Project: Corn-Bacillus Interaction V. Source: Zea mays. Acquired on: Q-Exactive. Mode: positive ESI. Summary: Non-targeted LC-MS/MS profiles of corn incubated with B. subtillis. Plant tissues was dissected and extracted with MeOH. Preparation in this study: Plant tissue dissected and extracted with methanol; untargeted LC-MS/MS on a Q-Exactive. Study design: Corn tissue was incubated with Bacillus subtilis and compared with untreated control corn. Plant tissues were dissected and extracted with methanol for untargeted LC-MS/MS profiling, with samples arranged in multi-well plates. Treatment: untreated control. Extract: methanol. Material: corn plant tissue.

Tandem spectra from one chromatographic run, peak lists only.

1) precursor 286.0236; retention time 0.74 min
mz	Rel. Int.
88.9920	33
116.0708	47
116.9666	34
122.0716	45
130.9820	97
155.0018	150
158.9966	49
168.9835	34
173.0123	268
175.0279	82
182.9964	65
186.9915	194
191.0233	33
196.9955	41
201.0071	210
205.0053	107
219.0180	381
226.9902	76
237.0282	107
244.9736	37
244.9969	711
246.0004	73
250.9669	64
263.0074	1000
264.0108	108
267.1418	74
268.0126	37
281.0176	43

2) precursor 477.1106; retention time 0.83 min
mz	Rel. Int.
86.0971	81
91.9428	51
124.1244	51
133.0621	61
138.0561	68
153.0559	75
161.0213	591
166.0524	91
166.9654	53
195.0675	60
215.0011	69
326.0646	82
331.0859	200
354.0643	60
404.0961	1000
405.1076	322

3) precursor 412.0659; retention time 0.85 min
mz	Rel. Int.
132.9816	40
140.0706	50
166.0506	48
295.1673	79
301.1454	45
366.0722	72
376.9749	45
394.1664	41
412.0646	1000

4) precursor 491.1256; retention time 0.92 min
mz	Rel. Int.
85.0291	41
87.0559	40
98.0973	40
109.0292	34
124.0883	62
132.0462	41
133.0624	146
150.0569	132
155.1191	48
160.0390	62
161.0212	329
166.0517	52
168.0677	113
192.0658	57
228.0125	29
251.0736	54
265.0899	129
281.1170	32
296.8062	32
333.8185	31
353.0810	36
403.1190	57
418.1116	1000
419.1159	231
419.2049	58
441.0969	68
464.2607	69
491.1185	799

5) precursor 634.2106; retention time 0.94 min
mz	Rel. Int.
138.0551	425
139.0410	165
152.0727	219
166.0502	1000
167.0555	72
196.0623	137
208.0607	756
258.0799	205
263.0963	191
276.0906	255
290.1066	144
291.0914	181
299.0699	81
304.0849	85
314.0715	201
315.0718	66
317.0762	348
331.0972	77
332.0790	110
345.0778	85
346.1001	264
359.0916	77
364.1087	82
373.0716	67
382.1200	120
387.0903	225
405.0999	181
437.1275	65

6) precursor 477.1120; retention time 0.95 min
mz	Rel. Int.
87.0561	33
133.0622	105
149.1704	25
161.0210	1000
162.0259	101
164.0360	26
166.0513	52
234.0374	489
235.0435	47
266.0638	228
267.8073	30
299.0653	44
317.1241	36
330.0994	34
331.0846	137
340.0841	48
342.1021	32
354.0623	54
404.0952	409
405.1051	101
477.1168	57

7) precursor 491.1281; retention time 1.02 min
mz	Rel. Int.
84.0817	21
110.0609	27
124.0881	27
155.1198	23
160.0393	85
161.0211	460
162.0545	24
168.0313	46
168.0677	61
192.0660	90
251.0737	25
265.0895	23
298.0725	27
307.0731	23
329.0905	75
330.0952	235
331.1023	23
353.0786	27
385.1095	53
386.0924	64
403.1194	93
404.1179	49
418.1113	1000
419.1135	260
441.0965	62
464.2633	60
491.1290	170

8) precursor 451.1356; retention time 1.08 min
mz	Rel. Int.
110.0618	180
123.0454	44
138.0573	515
140.0706	176
150.0576	1000
152.0726	67
166.0529	891
167.0563	113
178.0536	77
182.0839	71
194.0480	69
195.0802	235
196.0644	213
230.0861	101
238.0718	134
257.0957	55
258.0811	319
261.0580	62
271.0764	119
286.0727	56
290.1078	74
303.1023	73
313.0886	79
318.1040	77
329.1180	67
331.0994	111
345.1160	83
359.0966	115

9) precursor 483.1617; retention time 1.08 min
mz	Rel. Int.
75.0447	103
136.0410	87
138.0561	136
140.0703	89
152.0723	168
166.0524	251
168.0671	117
169.0511	75
178.0527	79
182.0836	67
188.0736	102
196.0606	1000
208.0635	180
224.0556	433
230.0843	63
238.0710	526
239.0493	78
243.0800	76
258.0783	91
271.0752	230
299.0693	98
320.1579	63
327.0609	378
328.0692	67
359.0948	255
387.0891	171
405.1003	270
419.1144	162

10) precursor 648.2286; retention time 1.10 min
mz	Rel. Int.
138.0551	539
152.0336	76
152.0721	88
166.0523	1000
167.0548	84
196.0607	821
197.0655	83
208.0631	244
210.0425	101
224.0365	111
224.0591	659
238.0716	512
258.0803	262
271.0729	150
286.0739	76
290.1058	233
299.0707	288
314.0668	86
317.0803	351
327.0640	127
331.0982	300
353.0897	109
359.0944	323
387.0841	488
405.0929	772
406.1016	125
419.1098	394
433.1356	96

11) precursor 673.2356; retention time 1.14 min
mz	Rel. Int.
144.0829	27
146.0602	212
147.0653	23
159.0919	31
188.0708	1000
189.0743	144
205.0975	316
206.1007	40

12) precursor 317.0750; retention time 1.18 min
mz	Rel. Int.
84.9606	31
86.0973	162
130.0511	52
130.0879	40
136.0405	30
152.0320	1000
152.0726	27
153.0372	57
160.0393	179
188.0328	78
190.0998	33
201.1260	113
208.0643	36
249.0653	63
254.2918	30
261.0885	48
267.8863	52
289.0844	157
298.1319	36
299.0692	140

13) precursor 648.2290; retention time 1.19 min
mz	Rel. Int.
109.0298	73
138.0549	452
152.0727	203
166.0504	1000
168.0674	85
194.0465	87
196.0608	716
208.0631	246
210.0420	114
224.0556	711
238.0713	399
258.0805	245
271.0754	222
290.1062	85
299.0664	142
313.0848	74
318.1015	72
327.0674	267
328.0814	74
331.0976	269
346.0972	82
359.0945	255
363.1241	80
387.0811	457
405.0934	496
406.1026	88
419.1129	95
420.1209	73

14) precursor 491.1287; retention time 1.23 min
mz	Rel. Int.
124.0877	43
138.0569	40
156.0783	46
160.0391	224
161.0227	142
163.0414	42
248.0546	50
251.0730	73
265.0895	178
294.0786	171
298.0704	41
312.0870	52
330.0995	44
340.0793	1000
341.0892	177
353.0775	69
368.0821	200
385.1091	149
386.0928	172
403.1164	136
408.2180	51
417.1331	74
418.1113	804
419.1233	171
441.0988	151
464.2639	136
473.1206	39
491.1270	325

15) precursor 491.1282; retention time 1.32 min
mz	Rel. Int.
110.0719	59
124.0885	57
155.1203	107
156.0786	102
160.0371	477
161.0231	296
163.0415	60
248.0560	73
251.0733	108
265.0868	327
294.0751	82
312.0899	59
330.1355	237
340.0796	1000
341.0886	220
353.0793	104
368.0797	82
385.1075	213
386.0892	168
403.1126	331
409.0716	62
417.1313	154
418.1106	948
419.1219	107
441.1001	291
464.2635	294
471.9999	60
491.1267	583

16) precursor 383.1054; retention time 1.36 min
mz	Rel. Int.
136.0635	65
138.0552	151
140.0702	46
150.0563	32
166.0513	33
185.0424	146
220.0643	47
221.0459	65
261.0912	63
279.1014	37
295.0976	46
323.0516	49
323.0874	1000
324.0913	175
338.0870	233
339.0965	50
351.0896	54
383.1033	271

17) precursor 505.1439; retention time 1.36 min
mz	Rel. Int.
139.0532	22
154.8572	25
160.0371	546
162.0547	35
166.0519	51
192.0660	106
239.1729	22
241.0050	24
248.0551	63
297.0892	92
307.0727	46
325.0851	146
326.0668	49
329.1154	109
344.7969	23
353.0751	417
354.0841	99
355.0862	28
385.1013	859
386.1039	260
409.0701	31
417.1275	1000
418.1312	254
441.0927	178
473.1248	40
505.1434	403

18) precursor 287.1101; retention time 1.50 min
mz	Rel. Int.
84.0815	20
84.9604	46
86.0973	86
90.9767	146
111.0452	22
127.0879	34
135.0458	65
139.0408	86
151.0403	19
155.0836	21
157.1348	21
165.1151	19
166.0519	32
180.1403	21
182.0832	24
185.0423	375
192.0676	25
206.1208	76
220.9370	55
224.1315	57
228.0900	22
236.9702	21
237.9105	17
240.9130	32
241.0018	23
247.9939	19
254.9827	26
287.1099	1000

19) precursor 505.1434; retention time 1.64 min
mz	Rel. Int.
86.0972	43
160.0371	347
166.0521	140
178.0522	107
240.0364	131
294.0767	49
308.0553	55
310.0700	44
312.0858	45
322.0746	111
323.0794	101
329.1116	174
340.0797	199
349.0855	47
367.0905	440
368.0960	46
381.1114	44
413.1006	47
417.1356	213
418.1312	43
423.0880	102
427.1206	135
437.1006	91
455.1065	1000
456.1083	295
457.1173	50
473.1237	147
505.1439	821

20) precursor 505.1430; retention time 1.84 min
mz	Rel. Int.
86.0972	50
138.0565	124
160.0370	325
163.0409	58
166.0518	193
248.0532	331
282.0774	62
298.0719	63
312.0873	50
321.0894	56
322.0718	88
340.0787	381
341.0874	50
349.0842	54
353.0768	61
367.0900	399
385.1016	312
417.1272	685
418.1329	131
423.0871	147
427.1149	230
437.1048	60
441.0919	248
455.1062	1000
456.1111	330
473.1254	140
487.1332	271
505.1365	381

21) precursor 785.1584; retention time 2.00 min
mz	Rel. Int.
84.9599	175
166.0499	115
176.0321	287
185.0421	1000
212.0262	103
224.0234	158
228.0182	104
240.0179	381
252.0175	176
254.0335	385
258.0283	258
259.0435	106
262.0018	222
268.0134	138
270.0281	420
272.0441	295
277.9976	127
280.0125	358
282.0286	274
294.0283	605
295.0362	105
312.0388	459
372.0731	115
387.0504	181
412.0880	215
429.0610	280
485.0504	464
503.0580	116

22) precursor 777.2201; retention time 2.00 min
mz	Rel. Int.
95.0491	25
110.0601	38
122.0600	24
123.0440	43
137.0472	47
138.0551	38
153.0544	51
166.0499	854
167.0535	82
181.0369	119
194.0448	1000
195.0483	112
196.0604	567
197.0638	63
212.0554	424
213.0588	43
224.0554	934
225.0592	123
242.0658	236
243.0688	32

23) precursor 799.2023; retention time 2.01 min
mz	Rel. Int.
166.0501	29
169.0470	28
185.0421	793
186.0456	57
191.0553	141
203.0526	182
209.9850	38
218.0425	35
231.0476	448
232.0509	41
239.9952	21
246.0372	28
266.9826	27
396.0901	161
397.0941	30
409.0982	29
426.1008	1000
427.1041	208
428.1065	23
495.0825	20

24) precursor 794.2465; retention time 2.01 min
mz	Rel. Int.
85.0285	21
137.0472	30
153.0545	46
166.0499	170
181.0369	107
194.0448	185
196.0604	616
197.0639	67
212.0553	106
224.0555	1000
225.0592	128
242.0659	478
243.0691	60

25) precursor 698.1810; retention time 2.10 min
mz	Rel. Int.
83.0110	29
160.0371	57
166.0523	49
194.0478	36
240.0181	65
248.0529	1000
249.0563	127
258.0290	65
385.1004	55
473.1165	151
474.1297	37

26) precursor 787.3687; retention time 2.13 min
mz	Rel. Int.
84.0815	20
84.9605	20
98.0967	34
112.1132	25
119.0493	36
155.1179	94
214.1945	31
229.2029	62
251.0698	57
263.0628	28
265.0854	149
266.0934	27
322.1475	26
365.0963	24
393.0909	22
450.2384	33
464.2550	53
476.2627	30
493.1811	32
493.2143	40
493.2808	1000
494.2836	371
495.2883	46

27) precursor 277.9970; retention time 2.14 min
mz	Rel. Int.
84.9598	1000
86.0965	232
102.9703	232
120.9809	93
220.0584	23
240.0180	38
248.0528	42
258.0282	25
268.0126	23
277.9968	68

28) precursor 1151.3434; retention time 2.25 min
mz	Rel. Int.
85.0288	30
86.0602	264
232.1179	31
299.0543	175
300.0582	40
311.0534	25
314.0653	1000
315.0712	132
327.0497	156
328.0537	29
329.0654	282
330.0689	47
345.0608	122
368.0768	420
369.0803	100
386.0877	24
394.0934	52
395.0732	27
412.1034	60
413.0863	71
430.1134	983
431.1167	191
576.1711	26

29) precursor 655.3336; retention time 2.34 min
mz	Rel. Int.
84.0818	262
110.0976	107
119.0504	108
153.1045	240
155.1201	242
265.0858	966
266.0942	249
269.1769	245
321.0375	677
337.0367	106
349.0320	711
351.0537	214
361.0381	302
374.0792	116
379.0915	105
404.0748	428
419.2047	199
430.0904	487
435.0775	264
448.1078	228
462.2457	292
463.2502	101
493.2898	232
497.1146	176
535.2934	144
612.3015	220
619.3256	283
655.3339	1000

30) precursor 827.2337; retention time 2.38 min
mz	Rel. Int.
83.0105	53
95.0104	110
96.0182	134
97.0261	140
113.0210	171
125.0210	128
127.0366	153
128.0445	98
141.0522	126
157.0473	187
158.0552	63
168.0395	50
169.0472	278
185.0421	364
186.0495	99
201.0369	48
218.0416	65
230.0425	126
231.0476	312
246.0372	274
260.0527	87
277.0554	59
379.0876	377
380.0915	94
409.0981	1000
410.1031	324
440.1165	281
441.1196	64

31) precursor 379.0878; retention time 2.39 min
mz	Rel. Int.
83.0105	210
95.0104	490
96.0182	451
97.0261	611
107.0103	79
110.0340	68
111.0053	68
111.0418	93
113.0209	585
114.0297	93
125.0210	441
127.0366	448
128.0451	102
139.0366	164
141.0522	560
151.0368	70
155.0314	129
156.0396	78
157.0472	501
158.0546	75
169.0472	1000
170.0508	80
185.0422	106
186.0496	68
201.0369	65
216.0270	111
218.0448	64
379.0878	232

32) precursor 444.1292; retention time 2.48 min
mz	Rel. Int.
86.0602	234
145.1013	41
313.0700	271
314.0737	57
325.0705	44
328.0817	1000
329.0857	218
330.0877	25
337.0705	33
341.0660	118
342.0699	29
343.0815	317
344.0847	71
359.0768	24
365.0638	28
382.0925	342
383.0960	96
408.1083	24
426.1191	26
444.1295	80

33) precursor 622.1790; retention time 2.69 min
mz	Rel. Int.
85.0285	84
287.0257	41
287.0547	800
288.0579	273
289.0650	42
299.0544	430
300.0578	112
311.0546	106
323.0554	85
327.0494	65
329.0652	402
330.0688	77
351.0567	74
367.0897	46
368.0768	637
369.0804	147
394.0923	109
395.0888	67
396.0717	1000
397.0752	263
413.0962	50
414.0821	71
422.0869	132
423.0987	41
440.0981	269
441.1004	95
458.1080	447
459.1127	128

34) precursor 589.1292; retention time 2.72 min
mz	Rel. Int.
85.0285	179
140.0686	139
160.0391	109
161.0230	53
169.0469	72
188.0344	48
213.0371	480
214.0437	50
231.0474	196
259.0419	171
313.0697	189
314.0673	64
325.0714	77
328.0823	108
337.0702	61
341.0670	66
343.0814	622
344.0851	73
378.0795	340
379.0854	74
382.0924	1000
383.0959	128
396.0909	177
397.0993	47
424.0845	243
444.1298	333
445.1380	51
589.1260	65

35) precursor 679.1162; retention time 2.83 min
mz	Rel. Int.
85.0292	49
174.0782	37
299.0552	164
327.0543	43
329.0659	110
367.0198	60
375.0422	38
383.0150	53
385.0228	545
386.0285	112
389.0180	152
395.0148	71
401.0177	382
402.0244	96
403.0337	1000
404.0369	179
413.0167	134
413.0934	46
419.0283	143
421.0439	150
431.0301	151
441.0489	84
451.0441	53
459.0666	63
469.0440	220
470.0562	49
487.0545	317
488.0596	76

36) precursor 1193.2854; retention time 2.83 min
mz	Rel. Int.
321.0432	48
333.0367	75
349.0314	72
351.0531	64
381.0578	93
385.0289	22
413.0951	49
431.0988	29
435.0683	112
453.0794	331
454.0816	78
599.1379	276
600.1390	93
601.1614	65
617.1478	1000
618.1516	284

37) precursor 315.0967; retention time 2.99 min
mz	Rel. Int.
217.0611	1000
218.0642	145
313.0340	28

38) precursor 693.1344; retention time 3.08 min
mz	Rel. Int.
85.0289	75
174.0782	49
287.0581	50
299.0601	252
313.0754	145
327.0550	57
329.0663	220
341.0667	50
343.0867	126
353.0716	112
385.0305	134
395.0835	50
397.0248	85
399.0385	597
400.0477	55
403.0337	270
413.0958	62
415.0348	427
416.0449	138
417.0497	1000
418.0607	174
421.0525	61
427.0415	120
433.0518	186
435.0658	120
445.0511	58
483.0588	245
501.0708	222

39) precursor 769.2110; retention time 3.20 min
mz	Rel. Int.
138.0568	175
166.0501	342
193.0609	224
194.0452	312
287.0597	186
291.0981	252
299.0543	914
300.0623	140
311.0599	200
313.0757	136
315.0482	364
323.0593	191
327.0505	324
329.0657	1000
330.0751	158
367.0876	175
368.0786	446
395.0757	357
396.0721	856
397.0835	179
406.0560	264
413.0877	419
422.0959	153
431.1036	120
440.1063	164
605.1507	170
623.1518	272
624.1669	159

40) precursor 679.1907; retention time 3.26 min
mz	Rel. Int.
85.0285	328
133.0875	34
287.0586	140
299.0543	824
300.0637	142
311.0605	98
313.0731	77
314.0770	34
323.0606	116
325.0751	50
327.0546	83
329.0653	590
330.0753	157
339.0549	112
339.0912	86
341.0658	205
353.0719	83
359.0817	46
367.0827	186
395.0757	439
396.0859	107
413.0869	1000
414.0904	266
431.0989	149
497.1085	189
515.1254	140
533.1289	753
534.1329	244

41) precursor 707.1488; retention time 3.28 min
mz	Rel. Int.
87.8792	30
140.8609	34
200.1302	35
299.0594	74
313.1948	34
329.0706	43
378.3506	37
381.0345	57
387.0426	43
389.0619	47
397.0307	65
399.0391	515
400.0489	146
403.0383	131
413.0901	54
415.0317	416
416.0390	64
417.0498	1000
418.0603	206
433.0506	173
434.0489	39
435.0639	116
450.0387	43
452.0896	36
455.0716	66
483.0683	203
501.0781	53
525.2526	68

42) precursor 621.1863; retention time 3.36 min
mz	Rel. Int.
85.0285	137
287.0548	1000
288.0580	178
299.0562	106
313.0699	413
314.0787	68
325.0700	177
327.0913	63
329.0656	282
341.0710	100
343.0815	938
344.0852	210
351.0932	67
353.0664	162
355.0815	104
357.1032	94
368.0849	58
383.0767	101
397.0986	94
399.0716	120
409.0901	103
415.1028	139
425.0866	271
443.0974	481
444.1015	140
457.1221	90
475.1225	229
476.1342	70

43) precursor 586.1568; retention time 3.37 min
mz	Rel. Int.
85.0286	130
137.0247	26
140.0704	29
166.0505	27
184.0736	158
185.0794	30
217.0995	36
287.0585	79
299.0542	587
300.0626	125
313.0391	71
313.0747	22
323.0546	563
324.0637	116
325.0378	74
325.0722	39
327.0550	89
328.0570	25
339.0562	91
351.0103	50
351.0500	1000
352.0523	218
353.0671	30
367.0836	133
368.0775	166
395.0814	40
396.0797	28
542.1363	39

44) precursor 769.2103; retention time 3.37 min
mz	Rel. Int.
178.0499	191
193.0634	121
194.0449	1000
287.0595	167
291.1013	125
299.0544	792
300.0582	181
311.0544	253
313.0341	173
314.0670	287
315.0545	506
316.0593	112
323.0555	135
327.0493	373
329.0654	551
339.0549	168
367.0814	230
368.0772	647
369.0792	179
394.0918	274
395.0753	400
396.0725	668
413.0871	649
414.0896	168
422.0946	126
430.1114	167
440.0978	243
605.1520	115

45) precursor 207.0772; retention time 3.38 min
mz	Rel. Int.
84.9598	766
102.9703	162
120.9809	64
125.9863	161
143.9969	411
149.0598	40
162.0075	45
166.0500	1000
167.0535	106

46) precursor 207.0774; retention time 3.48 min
mz	Rel. Int.
84.9599	834
102.9703	167
120.9809	59
125.9863	151
143.9969	345
149.0599	37
162.0075	35
166.0500	1000
167.0534	108
194.0449	182

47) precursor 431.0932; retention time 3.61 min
mz	Rel. Int.
85.0290	43
87.0446	48
106.0510	89
287.0591	84
299.0542	552
300.0639	122
311.0567	59
313.0693	155
314.0720	107
323.0583	31
325.0387	38
325.0741	35
327.0499	1000
328.0527	255
329.0706	110
339.0545	30
339.0903	49
341.0679	31
351.0901	39
353.0304	154
354.0366	36
367.0884	93
369.0978	178
379.0875	29
395.0822	247
395.1265	35
396.0877	96
413.0929	111

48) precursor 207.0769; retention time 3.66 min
mz	Rel. Int.
84.9598	773
102.9703	143
120.9808	64
125.9863	138
143.9969	325
149.0599	34
162.0075	31
166.0500	1000
167.0535	115

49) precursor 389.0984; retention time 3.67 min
mz	Rel. Int.
95.0498	23
110.0612	67
137.0471	75
138.0562	54
149.0234	232
153.0548	72
166.0500	1000
167.0554	100
181.0384	22
196.0606	714
197.0644	76
224.0555	148
251.0705	61

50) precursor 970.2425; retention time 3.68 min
mz	Rel. Int.
287.0545	129
299.0543	340
300.0587	67
311.0541	76
313.0386	90
313.0745	49
315.0491	101
327.0499	135
329.0652	173
339.0502	1000
340.0536	209
351.0879	34
352.0841	49
353.0729	38
367.0817	61
368.0800	42
370.0926	69
377.0650	36
379.0889	55
394.0921	95
395.0757	184
396.0862	42
397.0919	48
412.1022	62
413.0864	287
414.0897	72
450.1220	44
462.1175	38

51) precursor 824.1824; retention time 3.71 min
mz	Rel. Int.
130.0877	26
287.0592	113
299.0545	320
300.0624	65
311.0597	107
313.0382	60
315.0542	87
319.7317	22
325.0385	27
327.0545	97
329.0711	125
330.0715	24
339.0502	1000
340.0541	163
370.0976	35
379.0882	24
394.0982	33
395.0854	107
396.0842	33
406.0969	20
413.0865	184
414.0970	35
525.4645	22
597.5767	20
